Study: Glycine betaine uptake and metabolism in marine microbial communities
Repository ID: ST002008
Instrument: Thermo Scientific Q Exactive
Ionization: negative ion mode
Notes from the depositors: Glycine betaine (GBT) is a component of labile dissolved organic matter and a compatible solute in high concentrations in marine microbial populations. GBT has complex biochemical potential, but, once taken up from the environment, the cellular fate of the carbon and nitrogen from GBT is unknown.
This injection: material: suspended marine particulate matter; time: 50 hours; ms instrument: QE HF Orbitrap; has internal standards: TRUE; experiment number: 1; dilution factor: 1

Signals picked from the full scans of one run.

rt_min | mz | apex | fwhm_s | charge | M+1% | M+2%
0.08 | 72.0078 | 8.8e5 | 7 | - | - | -
0.08 | 114.0184 | 8.2e5 | 4 | - | - | -
0.08 | 173.0824 | 8.2e5 | 5 | - | - | -
0.08 | 87.0075 | 6.9e5 | 5 | - | - | -
0.08 | 183.0667 | 6.6e5 | 5 | - | - | -
0.08 | 164.0820 | 6.1e5 | 7 | - | - | -
0.08 | 169.0511 | 6.0e5 | 5 | - | - | -
0.08 | 203.0932 | 5.8e5 | 5 | - | - | -
0.08 | 88.0027 | 5.6e5 | 6 | - | - | -
0.08 | 100.0028 | 5.5e5 | 4 | - | - | -
0.08 | 143.0351 | 5.4e5 | 7 | - | - | -
0.08 | 185.0825 | 5.4e5 | 6 | - | - | -
0.08 | 155.0354 | 4.9e5 | 5 | - | - | -
0.08 | 115.0025 | 4.5e5 | 15 | - | - | -
0.08 | 71.0126 | 3.6e5 | 14 | - | - | -
0.08 | 141.0195 | 3.3e5 | 5 | - | - | -
0.08 | 87.0187 | 3.1e5 | 19 | - | - | -
0.08 | 73.0156 | 3.1e5 | 10 | - | - | -
0.08 | 99.0075 | 2.0e5 | 7 | - | - | -
0.08 | 101.0231 | 1.6e5 | 5 | - | - | -
0.08 | 228.0099 | 1.6e5 | 4 | - | - | -
0.08 | 62.9841 | 1.5e5 | 4 | - | - | -
0.08 | 113.0232 | 1.3e5 | 4 | - | - | -
0.12 | 96.9685 | 3.3e5 | 7 | - | - | -
0.15 | 114.9348 | 6.2e5 | 6 | - | - | -
0.15 | 73.0282 | 5.6e5 | 51 | - | - | -
0.15 | 112.9980 | 5.4e5 | 22 | - | - | -
0.15 | 228.0049 | 2.3e5 | 9 | - | - | -
0.15 | 146.9650 | 1.8e5 | 5 | - | - | -
0.15 | 311.1688 | 1.5e5 | 14 | - | - | -
0.15 | 128.0090 | 1.4e5 | 6 | - | - | -
0.15 | 112.9844 | 1.4e5 | 8 | - | - | -
0.16 | 87.0439 | 5.5e5 | 18 | - | - | -
0.16 | 280.2647 | 8.6e4 | 7 | - | - | -
0.18 | 256.8463 | 2.1e5 | 19 | - | - | -
0.20 | 61.0170 | 8.8e5 | 9 | - | - | -
0.20 | 114.9351 | 7.1e5 | 66 | - | - | -
0.20 | 162.0664 | 5.8e5 | 10 | - | - | -
0.20 | 61.0358 | 2.9e5 | 12 | - | - | -
0.21 | 134.0349 | 9.3e5 | 4 | - | - | -
0.21 | 111.0552 | 8.3e5 | 4 | - | - | -
0.21 | 110.0348 | 6.5e5 | 5 | - | - | -
0.21 | 124.0505 | 6.4e5 | 5 | - | - | -
0.21 | 99.0188 | 6.3e5 | 4 | - | - | -
0.21 | 69.0081 | 5.8e5 | 5 | - | - | -
0.21 | 108.0555 | 5.6e5 | 9 | - | - | -
0.21 | 97.0395 | 5.4e5 | 3 | - | - | -
0.21 | 134.0713 | 4.2e5 | 6 | - | - | -
0.21 | 119.0603 | 3.3e5 | 13 | - | - | -
0.21 | 249.9700 | 3.2e5 | 50 | - | - | -
0.21 | 137.0346 | 2.9e5 | 3 | - | - | -
0.21 | 214.0792 | 2.4e5 | 17 | - | - | -
0.21 | 61.0091 | 1.7e5 | 13 | - | - | -
0.21 | 127.0501 | 1.5e5 | 9 | - | - | -
0.21 | 101.0232 | 1.3e5 | 12 | - | - | -
0.21 | 164.0457 | 1.3e5 | 15 | - | - | -
0.23 | 60.8696 | 6.1e5 | 11 | - | - | -
0.23 | 61.0269 | 3.3e5 | 17 | - | - | -
0.24 | 138.9094 | 2.1e5 | 26 | - | - | -
0.26 | 91.0208 | 4.8e5 | 13 | - | - | -
0.26 | 61.0057 | 1.6e5 | 10 | - | - | -
0.28 | 244.8747 | 1.1e5 | 5 | - | - | -
0.29 | 188.0934 | 2.5e5 | 8 | - | - | -
0.31 | 227.9955 | 2.0e5 | 5 | - | - | -
0.31 | 157.0114 | 1.2e5 | 11 | - | - | -
0.31 | 102.0548 | 1.2e5 | 8 | - | - | -
0.34 | 115.0389 | 1.4e5 | 14 | - | - | -
0.34 | 95.9789 | 1.3e5 | 21 | - | - | -
0.34 | 135.0301 | 1.3e5 | 9 | - | - | -
0.36 | 60.9790 | 2.9e5 | 18 | - | - | -
0.37 | 71.0126 | 1.4e5 | 6 | - | - | -
0.39 | 227.1046 | 1.8e5 | 16 | - | - | -
0.39 | 137.0343 | 1.0e5 | 6 | - | - | -
0.40 | 171.0668 | 9.4e5 | 11 | - | - | -
0.40 | 144.0557 | 4.5e5 | 13 | - | - | -
0.40 | 227.9906 | 2.5e5 | 9 | - | - | -
0.40 | 76.0027 | 1.7e5 | 9 | - | - | -
0.40 | 60.9733 | 1.5e5 | 17 | - | - | -
0.42 | 131.0352 | 8.5e5 | 13 | - | - | -
0.42 | 186.0778 | 8.2e5 | 8 | - | - | -
0.42 | 159.0667 | 8.1e5 | 13 | - | - | -
0.42 | 175.0618 | 6.0e5 | 6 | - | - | -
0.42 | 177.0774 | 5.3e5 | 13 | - | - | -
0.42 | 134.0713 | 3.5e5 | 11 | - | - | -
0.42 | 213.0890 | 2.7e5 | 12 | - | - | -
0.42 | 160.0620 | 2.4e5 | 6 | - | - | -
0.42 | 135.0553 | 2.0e5 | 20 | - | - | -
0.42 | 133.0590 | 2.0e5 | 11 | - | - | -
0.42 | 211.0733 | 1.9e5 | 7 | - | - | -
0.42 | 115.0290 | 1.8e5 | 8 | - | - | -
0.42 | 237.0892 | 1.6e5 | 15 | - | - | -
0.42 | 255.0999 | 1.2e5 | 9 | - | - | -
0.42 | 122.0711 | 1.1e5 | 7 | - | - | -
0.42 | 239.1400 | 1.0e5 | 6 | - | - | -
0.44 | 90.0085 | 5.6e5 | 13 | - | - | -
0.44 | 203.0933 | 2.2e5 | 11 | - | - | -
0.44 | 142.0400 | 2.1e5 | 20 | - | - | -
0.44 | 188.0570 | 2.0e5 | 11 | - | - | -
0.44 | 174.0665 | 1.9e5 | 6 | - | - | -
0.44 | 166.0614 | 1.7e5 | 10 | - | - | -
